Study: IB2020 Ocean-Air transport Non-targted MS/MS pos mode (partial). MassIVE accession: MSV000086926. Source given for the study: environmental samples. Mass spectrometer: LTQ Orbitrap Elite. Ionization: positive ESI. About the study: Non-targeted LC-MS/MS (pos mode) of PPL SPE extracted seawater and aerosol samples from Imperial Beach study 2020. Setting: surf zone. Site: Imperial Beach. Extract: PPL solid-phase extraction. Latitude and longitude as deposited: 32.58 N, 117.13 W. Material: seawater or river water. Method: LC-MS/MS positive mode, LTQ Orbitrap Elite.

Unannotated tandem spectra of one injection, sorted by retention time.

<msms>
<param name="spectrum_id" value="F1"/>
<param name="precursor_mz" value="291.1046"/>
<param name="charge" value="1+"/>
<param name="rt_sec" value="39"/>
<MZ>115.0361 179.0807 190.1065 193.0968 199.0568 249.1435 273.0881 273.1229 291.1052</MZ>
<abundance>1 1 1 1 1 1 1 2 100</abundance>
</msms>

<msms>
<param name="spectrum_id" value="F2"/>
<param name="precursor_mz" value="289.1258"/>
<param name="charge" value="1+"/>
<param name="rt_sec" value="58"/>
<MZ>70.0650 115.0362 155.1176 197.0916 204.0870 215.1048 229.1216 243.0793 243.1378 245.1294 253.1206 261.0857 261.1223 271.0740 271.1064 271.1323 271.1650 289.1245</MZ>
<abundance>1 1 1 1 1 1 1 1 1 1 1 1 1 1 1 1 1 100</abundance>
</msms>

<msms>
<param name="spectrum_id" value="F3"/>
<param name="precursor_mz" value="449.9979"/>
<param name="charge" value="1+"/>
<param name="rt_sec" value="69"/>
<MZ>59.0605 171.0766 188.0706 220.0425 221.0495 264.0292 265.0392 387.1188 404.1014 432.0948 432.1364 449.9976</MZ>
<abundance>23 5 6 5 58 7 100 3 4 5 8 23</abundance>
</msms>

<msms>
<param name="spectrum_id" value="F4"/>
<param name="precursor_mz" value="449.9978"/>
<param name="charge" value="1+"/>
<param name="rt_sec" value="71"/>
<MZ>59.0600 188.0708 193.0574 220.0418 221.0498 264.0330 265.0393 345.1068 360.1095 376.1117 386.1360 388.1051 404.1003 404.1406 432.0844 432.1366 432.1783 446.5152 449.9992</MZ>
<abundance>20 6 3 6 56 6 100 3 5 5 5 3 5 7 11 12 5 3 21</abundance>
</msms>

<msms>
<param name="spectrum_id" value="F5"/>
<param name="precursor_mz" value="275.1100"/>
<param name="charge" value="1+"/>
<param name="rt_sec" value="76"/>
<MZ>115.0356 141.1016 152.0695 215.1064 229.0996 229.1225 231.0750 231.1109 231.1482 233.1477 246.9887 247.1067 257.0557 257.0891 257.1156 257.1277 257.1525 258.0750 275.1066</MZ>
<abundance>1 1 1 2 1 1 1 1 1 1 1 1 1 1 1 1 1 1 100</abundance>
</msms>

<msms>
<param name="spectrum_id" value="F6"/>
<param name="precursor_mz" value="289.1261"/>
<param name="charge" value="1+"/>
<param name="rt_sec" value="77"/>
<MZ>186.0213 190.1066 214.0155 228.9655 229.1234 243.0431 243.1361 245.1282 271.0685 271.1096 271.1324 271.1676 289.1219</MZ>
<abundance>2 3 1 2 1 2 1 1 2 2 1 1 100</abundance>
</msms>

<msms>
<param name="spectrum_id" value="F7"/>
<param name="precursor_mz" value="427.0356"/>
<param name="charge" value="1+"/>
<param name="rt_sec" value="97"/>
<MZ>212.0540 213.0866 241.1166 244.0796 253.1181 257.0764 269.1121 271.1278 283.1283 285.1069 299.1227 300.1302 363.1194 409.1234 427.0343</MZ>
<abundance>3 3 4 4 3 3 75 28 3 6 13 5 3 3 100</abundance>
</msms>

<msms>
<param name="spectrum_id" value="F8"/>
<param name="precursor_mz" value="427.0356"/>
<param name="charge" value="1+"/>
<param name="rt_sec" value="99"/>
<MZ>212.0548 213.0861 241.1165 244.0800 257.0750 269.1121 271.1277 283.1271 285.1073 299.1227 300.1299 409.1183 427.0343</MZ>
<abundance>2 3 4 4 3 71 28 2 5 11 6 3 100</abundance>
</msms>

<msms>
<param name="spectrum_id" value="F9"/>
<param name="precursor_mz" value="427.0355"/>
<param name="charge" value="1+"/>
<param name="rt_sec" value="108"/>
<MZ>212.0541 213.0867 239.1018 241.1175 244.0801 253.1169 257.0771 269.1123 271.1278 283.1274 285.1068 299.1229 300.1305 409.1170 427.0346</MZ>
<abundance>3 3 2 3 5 3 2 70 27 3 5 11 5 3 100</abundance>
</msms>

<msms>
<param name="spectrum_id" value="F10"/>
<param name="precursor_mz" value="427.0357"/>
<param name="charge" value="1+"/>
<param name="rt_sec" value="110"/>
<MZ>212.0543 213.0880 239.1029 241.1185 244.0803 253.1186 257.0768 269.1123 271.1279 283.1284 285.1071 299.1230 300.1307 363.1158 391.1147 409.1204 427.0346</MZ>
<abundance>3 2 2 3 4 3 3 72 29 2 5 11 5 3 2 4 100</abundance>
</msms>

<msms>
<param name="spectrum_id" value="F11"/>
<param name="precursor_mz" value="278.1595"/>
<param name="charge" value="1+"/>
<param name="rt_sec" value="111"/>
<MZ>93.9224 136.0742 188.1057 204.0637 204.1002 206.0662 216.1007 218.0578 218.0793 218.1156 232.0585 232.0952 232.1319 233.0919 233.1278 234.1112 234.1475 242.0809 246.0754 246.1106 250.1059 260.0555 260.0906 260.1162 260.1641 261.0857 261.1229</MZ>
<abundance>3 3 4 4 4 8 4 4 7 3 4 21 3 4 4 6 4 3 3 6 9 4 100 15 3 4 5</abundance>
</msms>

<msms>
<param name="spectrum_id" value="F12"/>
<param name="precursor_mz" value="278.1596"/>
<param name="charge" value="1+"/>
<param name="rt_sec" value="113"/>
<MZ>190.0850 204.1013 206.0664 218.0561 218.0802 218.1171 232.0616 232.0957 232.1319 233.1278 246.1122 250.1066 260.0905 260.1135 261.1221</MZ>
<abundance>4 4 10 5 3 4 3 25 5 4 5 6 100 14 6</abundance>
</msms>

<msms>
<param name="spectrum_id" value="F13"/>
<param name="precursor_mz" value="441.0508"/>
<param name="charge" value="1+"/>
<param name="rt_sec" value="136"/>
<MZ>226.0706 227.1021 241.1175 251.1023 253.1173 258.0966 267.1328 271.0914 283.1278 285.1434 297.1439 299.1223 313.1383 314.1461 441.0501</MZ>
<abundance>3 3 3 2 3 4 3 4 77 35 4 6 14 5 100</abundance>
</msms>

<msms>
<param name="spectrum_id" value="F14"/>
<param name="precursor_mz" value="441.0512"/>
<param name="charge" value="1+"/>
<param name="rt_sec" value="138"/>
<MZ>223.1069 226.0702 227.1022 241.1178 253.1168 258.0961 267.1336 271.0923 283.1277 285.1433 297.1427 299.1227 313.1382 314.1455 423.1353 441.0499</MZ>
<abundance>3 3 2 3 3 4 3 5 77 36 4 8 14 6 3 100</abundance>
</msms>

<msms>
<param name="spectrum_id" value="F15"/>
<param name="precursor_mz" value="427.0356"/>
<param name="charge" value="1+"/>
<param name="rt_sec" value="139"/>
<MZ>212.0549 213.0863 241.1189 244.0802 253.1177 257.0762 269.1122 271.1279 283.1279 285.1070 299.1225 300.1308 409.1124 409.1681 427.0346</MZ>
<abundance>3 2 3 5 3 3 76 31 3 6 14 6 2 3 100</abundance>
</msms>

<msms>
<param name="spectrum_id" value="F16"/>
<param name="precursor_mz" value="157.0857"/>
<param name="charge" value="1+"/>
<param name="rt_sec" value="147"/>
<MZ>79.0539 93.0693 97.0642 99.0435 111.0799 121.0643 129.0695 139.0748 142.0772 157.0869</MZ>
<abundance>8 29 30 10 38 11 7 100 8 93</abundance>
</msms>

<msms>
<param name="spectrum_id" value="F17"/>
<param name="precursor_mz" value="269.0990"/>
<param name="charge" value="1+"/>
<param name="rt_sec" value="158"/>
<MZ>223.0759 223.1110 225.0732 227.0707 227.1078 241.0873 241.0984 241.1226 251.1085 251.1420 252.1235 269.0981</MZ>
<abundance>1 1 1 1 1 1 1 1 2 1 1 100</abundance>
</msms>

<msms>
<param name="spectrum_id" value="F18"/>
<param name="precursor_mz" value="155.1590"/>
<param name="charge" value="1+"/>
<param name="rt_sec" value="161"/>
<MZ>91.0536 92.0599 121.0974 155.1584</MZ>
<abundance>16 28 74 100</abundance>
</msms>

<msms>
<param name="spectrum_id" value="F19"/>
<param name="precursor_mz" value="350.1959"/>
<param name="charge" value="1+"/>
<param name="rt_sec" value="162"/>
<MZ>86.0599 120.0808 203.1020 244.0975 258.1120 260.1283 261.1226 276.0878 286.1042 290.1035 304.1185 304.1568 305.1498 306.1335 306.1724 314.1048 314.1397 315.1328 318.1349 322.1267 332.0759 332.1141 332.1524 332.1865 333.1076 333.1430 350.1955</MZ>
<abundance>1 1 5 1 1 1 1 1 1 1 3 1 1 1 1 1 1 1 1 1 1 5 3 2 1 1 100</abundance>
</msms>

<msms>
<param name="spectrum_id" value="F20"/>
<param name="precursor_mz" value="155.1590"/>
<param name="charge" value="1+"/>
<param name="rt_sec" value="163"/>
<MZ>91.0537 92.0599 121.0975 155.1585</MZ>
<abundance>16 27 72 100</abundance>
</msms>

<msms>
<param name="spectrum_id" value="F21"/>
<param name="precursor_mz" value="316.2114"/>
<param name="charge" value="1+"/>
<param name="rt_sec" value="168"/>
<MZ>102.0908 115.0384 123.1163 128.1065 184.1688 316.2132</MZ>
<abundance>86 3 23 4 4 100</abundance>
</msms>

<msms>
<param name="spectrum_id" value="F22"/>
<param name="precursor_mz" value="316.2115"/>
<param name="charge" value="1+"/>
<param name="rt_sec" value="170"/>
<MZ>102.0908 123.1163 128.1065 184.1688 316.2123</MZ>
<abundance>84 22 4 3 100</abundance>
</msms>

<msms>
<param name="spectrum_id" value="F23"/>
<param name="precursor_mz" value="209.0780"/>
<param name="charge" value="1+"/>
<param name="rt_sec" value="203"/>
<MZ>107.0850 121.0642 121.1017 135.0440 135.0796 149.0589 149.0956 150.0632 151.0655 163.0748 163.1112 164.1072 165.1023 167.0707 177.0546 181.0647 181.0860 181.1009 191.0688 191.0835 191.1045 191.1194 209.0792</MZ>
<abundance>1 1 1 1 1 2 2 1 1 2 1 1 1 1 1 1 1 2 1 1 2 1 100</abundance>
</msms>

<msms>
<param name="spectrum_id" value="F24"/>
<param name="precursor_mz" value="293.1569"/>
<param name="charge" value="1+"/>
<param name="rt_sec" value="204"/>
<MZ>105.0330 171.1202 172.1236 275.1464 293.1562</MZ>
<abundance>3 84 5 5 100</abundance>
</msms>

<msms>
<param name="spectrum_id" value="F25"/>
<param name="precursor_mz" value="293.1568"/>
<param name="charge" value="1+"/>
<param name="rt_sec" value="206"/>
<MZ>105.0329 171.1200 172.1234 275.1459 293.1562</MZ>
<abundance>4 90 6 5 100</abundance>
</msms>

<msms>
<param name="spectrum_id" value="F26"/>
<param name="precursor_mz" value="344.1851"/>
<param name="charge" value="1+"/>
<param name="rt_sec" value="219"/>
<MZ>58.0646 60.0804 148.1114 158.0719 159.0798 160.0877 200.9725 204.0773 216.9675 238.9877 256.9982 266.9831 284.9933 344.1841</MZ>
<abundance>3 4 13 47 22 8 15 29 6 12 3 4 73 100</abundance>
</msms>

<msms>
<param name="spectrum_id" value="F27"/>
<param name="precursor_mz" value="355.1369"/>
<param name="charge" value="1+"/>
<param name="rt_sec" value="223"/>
<MZ>161.0953 177.0907 189.0901 191.1058 193.0847 197.0414 203.1056 217.0849 221.0799 231.1000 235.0957 245.1164 249.1102 263.0894 273.1101 291.1182 292.1180 295.0712 305.1118 309.1078 309.1439 310.1286 319.1131 327.1268 329.1529 337.1351 337.1761 355.1328</MZ>
<abundance>1 1 1 1 1 1 1 1 1 1 1 1 1 1 2 2 1 1 1 1 3 1 2 2 1 4 2 100</abundance>
</msms>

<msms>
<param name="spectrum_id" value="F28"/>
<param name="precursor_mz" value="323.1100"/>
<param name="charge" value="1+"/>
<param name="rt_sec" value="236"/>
<MZ>189.0907 203.1055 217.0847 217.1209 231.0989 233.1147 241.1219 245.1146 247.1067 249.0879 259.0914 259.1304 263.1023 263.1443 273.0900 277.1071 277.1190 277.1500 278.1382 279.1331 287.1296 291.0968 291.1332 295.1320 305.1103 305.1462 306.1323 323.1101</MZ>
<abundance>2 3 3 3 4 2 2 2 2 10 2 4 4 3 2 3 3 3 2 2 2 3 4 3 7 9 2 100</abundance>
</msms>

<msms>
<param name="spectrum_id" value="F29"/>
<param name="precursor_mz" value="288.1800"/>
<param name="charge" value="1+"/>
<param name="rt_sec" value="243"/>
<MZ>138.1276 151.0739 163.0754 167.0699 168.1099 191.8837 211.0965 221.9991 225.1107 228.0657 228.1025 242.0828 242.1211 242.1557 246.0850 246.1140 252.1966 253.1211 256.0600 256.0948 256.1439 260.0929 260.1262 270.0732 270.1138 270.1528 277.0071 279.0228</MZ>
<abundance>39 84 22 43 44 20 64 19 80 33 37 50 72 26 22 35 19 35 27 27 48 45 84 100 58 40 33 42</abundance>
</msms>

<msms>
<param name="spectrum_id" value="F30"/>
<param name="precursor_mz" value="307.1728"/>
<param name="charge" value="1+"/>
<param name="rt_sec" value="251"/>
<MZ>185.1359 186.1392 307.1723</MZ>
<abundance>100 8 71</abundance>
</msms>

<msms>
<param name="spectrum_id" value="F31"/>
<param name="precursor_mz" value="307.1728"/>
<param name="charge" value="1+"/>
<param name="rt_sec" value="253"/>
<MZ>185.1358 186.1392 307.1723</MZ>
<abundance>100 8 82</abundance>
</msms>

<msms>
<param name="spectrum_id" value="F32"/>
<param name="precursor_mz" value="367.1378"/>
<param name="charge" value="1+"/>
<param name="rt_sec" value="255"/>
<MZ>201.0913 215.1066 217.1221 219.1017 229.1219 233.1148 243.1019 247.0943 247.1289 257.1162 261.1096 275.1255 281.2001 285.1123 285.1432 289.1045 303.1227 303.1584 307.1184 313.1402 321.1297 322.1637 331.1170 331.1528 335.1208 349.1297 349.1695 367.1333</MZ>
<abundance>3 3 3 3 3 5 4 4 4 5 4 8 64 5 4 4 7 3 5 3 7 3 6 4 5 12 5 100</abundance>
</msms>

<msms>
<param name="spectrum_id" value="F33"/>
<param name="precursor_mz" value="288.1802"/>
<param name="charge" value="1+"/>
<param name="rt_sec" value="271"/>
<MZ>212.1426 214.1297 228.0667 228.1037 242.0821 242.1206 242.1581 244.1355 246.1151 252.0919 256.1421 260.0901 260.1295 270.0766 270.1111 270.1522 270.1836</MZ>
<abundance>100 38 33 62 63 64 38 39 50 44 34 42 65 70 79 47 75</abundance>
</msms>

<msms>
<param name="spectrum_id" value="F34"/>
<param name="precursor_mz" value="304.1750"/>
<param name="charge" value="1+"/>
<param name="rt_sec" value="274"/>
<MZ>167.0696 182.1164 190.0827 192.0625 202.1249 227.0906 230.0803 230.1229 238.0378 244.0587 244.0951 244.1359 258.0752 258.1114 258.1498 262.1077 263.0788 266.1472 268.1013 268.1365 272.0546 272.0898 276.1243 276.1590 286.1056 286.1436 286.1793 287.1044</MZ>
<abundance>100 13 10 11 10 42 17 15 14 11 55 21 19 53 32 14 16 15 10 10 10 25 18 21 70 78 26 13</abundance>
</msms>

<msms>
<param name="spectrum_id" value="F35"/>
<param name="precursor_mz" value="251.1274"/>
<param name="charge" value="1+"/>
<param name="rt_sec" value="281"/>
<MZ>95.0852 111.0436 123.0798 125.0592 129.0540 135.0435 137.0592 139.0751 145.1007 149.0591 149.0951 159.1157 163.1115 173.0950 177.0900 177.1272 187.1109 189.0905 191.0695 191.1060 205.0852 205.1216 209.1163 215.1061 223.1109 223.1321 233.1163 251.1241</MZ>
<abundance>3 4 4 3 6 37 8 3 4 3 3 2 3 3 4 2 9 2 3 15 2 20 8 17 4 8 76 100</abundance>
</msms>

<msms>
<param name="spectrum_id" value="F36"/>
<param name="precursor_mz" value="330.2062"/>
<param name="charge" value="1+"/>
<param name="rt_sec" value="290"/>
<MZ>60.0554 198.1477 217.1219 250.1899 256.0971 270.1152 271.1095 284.1293 284.1670 286.1448 294.1797 312.0898 312.1225 312.1597 330.2057</MZ>
<abundance>1 1 2 1 1 1 1 2 1 1 1 1 2 2 100</abundance>
</msms>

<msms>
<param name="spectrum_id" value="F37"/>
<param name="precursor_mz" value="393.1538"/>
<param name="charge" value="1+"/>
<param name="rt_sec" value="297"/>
<MZ>135.0471 241.1221 245.1154 255.1358 269.1168 273.1111 283.1333 287.1266 297.1470 301.1429 305.1360 311.1263 311.1619 315.1214 315.1586 329.1369 329.1733 331.1497 333.1319 347.1477 347.1854 349.1615 357.1320 357.1708 361.1276 375.1414 375.1807 393.1496</MZ>
<abundance>5 3 4 3 3 4 5 6 3 4 3 5 3 6 4 11 4 5 5 10 4 5 6 6 4 14 8 100</abundance>
</msms>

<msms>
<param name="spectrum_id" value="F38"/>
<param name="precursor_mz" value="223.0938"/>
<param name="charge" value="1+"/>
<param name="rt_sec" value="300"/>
<MZ>149.0592 149.0956 163.0754 163.1110 177.0902 177.1267 195.1155 205.1215 217.0636 223.0933</MZ>
<abundance>1 1 1 1 1 1 1 2 1 100</abundance>
</msms>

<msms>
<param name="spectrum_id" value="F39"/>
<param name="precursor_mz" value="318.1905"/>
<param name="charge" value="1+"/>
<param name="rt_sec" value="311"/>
<MZ>119.0844 145.0997 161.0229 201.1253 211.1104 216.1008 223.0954 227.1424 240.1018 244.0988 244.1365 246.1487 256.1369 258.1101 258.1491 272.1298 272.1621 274.0854 274.1431 276.1265 282.1027 286.1046 290.1390 290.1742 300.0886 300.1237 300.1578 300.1926</MZ>
<abundance>12 9 9 9 12 9 100 9 14 16 12 14 8 44 11 49 32 10 13 16 17 18 20 14 15 62 50 8</abundance>
</msms>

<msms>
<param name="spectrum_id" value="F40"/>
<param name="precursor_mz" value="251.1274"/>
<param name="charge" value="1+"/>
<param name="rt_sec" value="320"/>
<MZ>95.0500 121.0641 125.0591 129.0540 131.0849 135.0434 135.0800 135.1163 137.0593 145.1006 147.0798 149.0954 163.1110 173.0954 175.0748 177.0903 191.1059 201.0903 205.1208 209.1163 219.1007 223.1309 233.1150 251.1234</MZ>
<abundance>3 4 7 5 7 17 4 3 4 5 16 7 13 17 3 29 100 12 5 26 74 10 7 74</abundance>
</msms>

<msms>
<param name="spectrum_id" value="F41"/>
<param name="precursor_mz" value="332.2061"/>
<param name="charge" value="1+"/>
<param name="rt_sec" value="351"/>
<MZ>68.0270 87.9683 99.0264 147.0200 148.0230 197.0591 230.1180 237.1101 258.1115 258.1530 265.9401 268.1698 272.1285 272.1683 286.1219 286.1450 286.1828 290.1381 300.1208 300.1588 304.1901 314.1025 314.1408 314.1748 323.9974</MZ>
<abundance>13 16 12 31 21 13 24 40 16 26 15 14 41 23 52 59 21 16 35 15 15 26 93 100 15</abundance>
</msms>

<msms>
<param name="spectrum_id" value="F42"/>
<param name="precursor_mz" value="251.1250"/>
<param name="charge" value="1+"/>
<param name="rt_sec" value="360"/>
<MZ>109.0643 119.0857 159.1174 163.0758 163.1116 173.0965 177.0901 177.1267 181.1022 187.1117 187.1484 191.0707 191.1060 195.1169 195.1379 205.0868 205.1218 209.0963 209.1313 215.1449 219.1008 219.1383 223.1122 223.1497 233.1148 233.1517 236.1190 251.1218</MZ>
<abundance>4 2 3 4 3 3 6 4 2 2 3 3 11 3 2 3 9 3 4 3 7 3 8 5 7 8 3 100</abundance>
</msms>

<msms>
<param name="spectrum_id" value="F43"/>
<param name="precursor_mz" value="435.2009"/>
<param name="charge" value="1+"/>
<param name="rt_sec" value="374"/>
<MZ>135.0798 191.1057 215.1062 217.1219 219.0992 227.0906 231.1376 241.1218 283.1322 311.1628 325.1792 329.1720 339.1571 343.1895 353.1734 357.1682 371.1824 373.1978 375.1789 389.1572 389.1933 391.1707 399.1392 399.1808 403.1353 403.1740 417.1902 435.2035</MZ>
<abundance>5 4 4 5 4 4 5 4 4 5 4 4 4 5 6 6 7 4 5 5 6 7 4 7 4 4 13 100</abundance>
</msms>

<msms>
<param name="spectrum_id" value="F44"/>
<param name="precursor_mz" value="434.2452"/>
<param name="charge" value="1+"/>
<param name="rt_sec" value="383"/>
<MZ>138.1269 157.1010 159.1166 171.1165 173.1330 177.1504 178.1583 185.1324 190.1584 197.1322 203.1065 225.1268 243.1364 261.1479 352.2632 354.2779 362.2302 380.2569 398.2081 398.2674 416.1711 416.2351 434.2432</MZ>
<abundance>3 3 3 3 3 13 6 3 11 3 3 3 5 7 4 6 4 47 4 88 3 31 100</abundance>
</msms>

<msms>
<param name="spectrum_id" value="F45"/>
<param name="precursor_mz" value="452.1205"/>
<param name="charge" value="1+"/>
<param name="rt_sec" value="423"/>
<MZ>62.0116 74.0692 83.9940 111.9156 115.9242 118.0760 126.0920 138.1271 145.0176 163.8685 257.0387 260.1652 288.2316 289.2386 290.2458 324.2094 337.2350 366.2608 371.1429 372.1926 416.1440 430.4231 434.2013 452.1180</MZ>
<abundance>2 2 2 2 2 2 3 40 2 2 2 2 6 3 16 7 3 2 2 2 6 2 4 100</abundance>
</msms>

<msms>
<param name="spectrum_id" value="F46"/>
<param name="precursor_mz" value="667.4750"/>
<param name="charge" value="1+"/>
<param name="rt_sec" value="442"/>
<MZ>71.8902 89.9035 99.9180 127.0387 137.0959 156.1003 291.8900 324.6704 344.7034 372.8311 447.8539 463.3705 552.2842 631.9769 649.4520 667.4709</MZ>
<abundance>5 5 5 6 5 10 6 5 6 5 6 5 5 5 10 100</abundance>
</msms>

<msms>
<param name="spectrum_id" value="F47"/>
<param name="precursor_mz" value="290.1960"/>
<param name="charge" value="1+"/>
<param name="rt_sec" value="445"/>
<MZ>87.9935 103.0620 130.9527 195.1370 217.2709 230.1606 244.1408 244.1715 258.1129 258.7220 266.0150 272.1354 272.1690 275.1042 280.0262</MZ>
<abundance>25 22 21 24 21 26 24 25 66 25 100 26 57 27 69</abundance>
</msms>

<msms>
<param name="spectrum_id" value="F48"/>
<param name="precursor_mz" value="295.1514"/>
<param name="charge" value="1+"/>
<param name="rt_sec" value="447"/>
<MZ>169.0471 175.1116 189.1269 203.1064 203.1423 207.1001 211.0934 211.1118 217.1224 221.1165 225.1267 235.1104 235.1316 235.1481 239.1063 249.1264 253.1217 259.1309 263.1653 267.1011 267.1367 267.1732 277.1196 277.1805 283.0535 287.1522 289.0646 295.1503</MZ>
<abundance>1 1 1 1 1 1 2 1 1 1 1 1 1 1 1 1 1 1 1 1 1 1 1 1 1 1 1 100</abundance>
</msms>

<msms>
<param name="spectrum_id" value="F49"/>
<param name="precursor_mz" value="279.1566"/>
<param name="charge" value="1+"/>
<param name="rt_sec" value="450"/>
<MZ>135.0804 149.0963 163.0753 173.0954 173.1322 177.0909 187.1121 191.1065 201.1269 205.0864 205.1227 219.1014 219.1363 223.1126 229.1234 233.1165 233.1339 233.1515 237.1283 243.1383 247.1329 251.1068 251.1432 261.1265 261.1474 261.1858 265.1442 279.1561</MZ>
<abundance>1 1 1 1 1 1 1 1 2 1 1 1 2 1 1 1 1 1 1 1 3 1 2 1 4 1 1 100</abundance>
</msms>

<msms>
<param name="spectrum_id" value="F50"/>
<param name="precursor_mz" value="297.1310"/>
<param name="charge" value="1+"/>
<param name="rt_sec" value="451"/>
<MZ>133.1013 135.0808 147.0808 159.0805 159.1167 195.1386 197.0963 197.1318 201.1274 209.1323 213.1283 219.1176 219.1381 223.1122 223.1478 227.1071 233.1326 237.0910 237.1284 237.1650 251.1057 251.1432 251.1801 255.1382 264.1143 269.1519 279.1371 279.1750</MZ>
<abundance>18 28 28 21 24 32 21 22 23 37 47 19 22 36 22 19 20 22 74 29 23 100 27 41 27 51 85 19</abundance>
</msms>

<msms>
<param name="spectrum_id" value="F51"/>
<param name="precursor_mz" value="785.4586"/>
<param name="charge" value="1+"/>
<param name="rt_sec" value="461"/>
<MZ>51.8940 56.8938 66.0033 77.1123 81.0028 128.9621 135.0421 143.0834 165.8218 167.8119 168.1400 184.0743 196.9805 288.8397 299.6971 399.1638 558.0215 576.9540 598.1336 671.3925 689.3972 707.4232 725.4352 767.4315 785.4580</MZ>
<abundance>4 4 4 4 5 4 4 4 4 4 4 6 5 4 4 4 4 4 5 8 11 25 96 13 100</abundance>
</msms>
